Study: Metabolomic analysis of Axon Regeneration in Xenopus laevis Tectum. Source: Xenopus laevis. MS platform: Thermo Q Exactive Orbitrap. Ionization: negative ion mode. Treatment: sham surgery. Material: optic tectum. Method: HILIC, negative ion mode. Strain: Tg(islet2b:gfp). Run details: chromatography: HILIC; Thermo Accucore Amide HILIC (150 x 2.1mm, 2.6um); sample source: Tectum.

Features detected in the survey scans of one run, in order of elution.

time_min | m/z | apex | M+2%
5.72 | 172.0648 | 2.9e4 | -
5.72 | 306.9197 | 2.8e4 | -
5.72 | 240.9288 | 2.7e4 | -
5.72 | 228.9029 | 2.6e4 | -
5.72 | 287.1519 | 2.6e4 | -
5.72 | 207.0508 | 2.6e4 | -
5.72 | 254.7629 | 2.5e4 | -
5.72 | 257.9193 | 2.4e4 | -
5.72 | 256.9031 | 2.4e4 | -
5.72 | 285.0365 | 2.3e4 | -
5.72 | 272.9321 | 2.2e4 | -
5.72 | 164.8994 | 2.2e4 | -
5.72 | 262.9767 | 2.2e4 | -
5.72 | 391.1895 | 2.2e4 | -
5.72 | 181.9758 | 2.2e4 | -
5.72 | 160.9148 | 2.1e4 | -
5.72 | 161.0256 | 2.1e4 | -
5.72 | 165.0398 | 2.1e4 | -
5.72 | 105.9594 | 2.1e4 | -
5.72 | 328.1284 | 2.0e4 | -
5.72 | 198.9448 | 1.9e4 | -
5.72 | 213.0711 | 1.8e4 | -
5.72 | 167.0650 | 1.7e4 | -
5.72 | 384.9360 | 1.7e4 | -
5.72 | 242.9436 | 1.6e4 | -
5.72 | 316.8749 | 1.6e4 | -
5.72 | 245.0975 | 1.6e4 | -
5.72 | 222.7905 | 1.6e4 | -
5.72 | 250.8844 | 1.6e4 | -
5.72 | 116.9715 | 1.6e4 | -
5.72 | 416.8841 | 1.6e4 | -
5.72 | 178.8150 | 1.6e4 | -
5.72 | 193.0350 | 1.5e4 | -
5.72 | 116.0343 | 1.5e4 | -
5.72 | 191.9314 | 1.5e4 | -
5.72 | 308.0993 | 1.5e4 | -
5.72 | 160.0609 | 1.4e4 | -
5.72 | 236.0777 | 1.4e4 | -
5.72 | 254.1068 | 1.3e4 | -
5.72 | 374.9070 | 1.3e4 | -
5.72 | 177.0400 | 1.3e4 | -
5.72 | 118.0402 | 1.3e4 | -
5.72 | 321.2110 | 1.2e4 | -
5.72 | 264.0105 | 1.2e4 | -
5.72 | 131.0354 | 1.2e4 | -
5.72 | 176.8168 | 1.2e4 | -
5.72 | 123.0474 | 1.2e4 | -
5.72 | 246.0929 | 1.2e4 | -
5.72 | 251.1153 | 1.2e4 | -
5.72 | 342.8778 | 1.1e4 | -
5.72 | 309.0236 | 1.1e4 | -
5.72 | 191.0193 | 1.0e4 | -
5.72 | 202.0983 | 1.0e4 | -
5.72 | 263.9578 | 1.0e4 | -
5.72 | 224.9992 | 1.0e4 | -
5.72 | 218.9599 | 9.8e3 | -
5.72 | 294.9827 | 9.7e3 | -
5.72 | 188.9713 | 9.6e3 | -
5.72 | 312.8647 | 9.3e3 | -
5.72 | 386.0750 | 9.2e3 | -
5.72 | 217.0370 | 9.2e3 | -
5.72 | 285.0832 | 8.2e3 | -
5.72 | 181.0362 | 8.0e3 | -
5.72 | 184.0741 | 7.9e3 | -
5.72 | 390.8813 | 6.8e3 | -
5.72 | 293.9746 | 6.8e3 | -
5.75 | 91.0046 | 1.0e5 | -
5.75 | 208.9343 | 1.1e4 | -
5.77 | 218.9632 | 4.6e4 | -
5.77 | 130.9567 | 2.9e4 | -
5.77 | 172.9572 | 1.1e4 | -
5.77 | 220.9601 | 5.8e3 | -
5.77 | 219.9628 | 5.8e3 | -
5.80 | 92.0060 | 1.3e5 | -
5.80 | 123.9011 | 1.3e5 | -
5.80 | 138.8592 | 5.1e4 | -
5.80 | 127.0003 | 4.0e4 | -
5.80 | 269.0882 | 2.8e4 | -
5.82 | 82.9707 | 1.2e5 | -
5.82 | 91.0041 | 6.0e4 | -
5.82 | 135.0292 | 3.7e4 | -
5.82 | 174.9555 | 2.6e4 | -
5.82 | 91.0045 | 2.0e4 | -
5.82 | 90.9795 | 1.3e4 | -
5.89 | 218.9632 | 2.5e4 | -
5.91 | 135.0293 | 1.1e4 | -
5.94 | 80.9736 | 2.8e5 | -
5.94 | 128.9586 | 2.6e5 | -
5.94 | 180.9725 | 2.3e5 | -
5.94 | 215.0326 | 2.1e5 | -
5.94 | 190.9280 | 1.5e5 | -
5.94 | 89.0232 | 1.5e5 | -
5.94 | 92.0058 | 1.4e5 | -
5.94 | 123.9011 | 1.3e5 | -
5.94 | 136.8610 | 1.3e5 | -
5.94 | 179.0555 | 1.2e5 | -
5.94 | 102.9557 | 9.8e4 | -
5.94 | 248.9607 | 9.4e4 | -
5.94 | 180.8991 | 8.6e4 | -
5.94 | 255.0724 | 8.6e4 | -
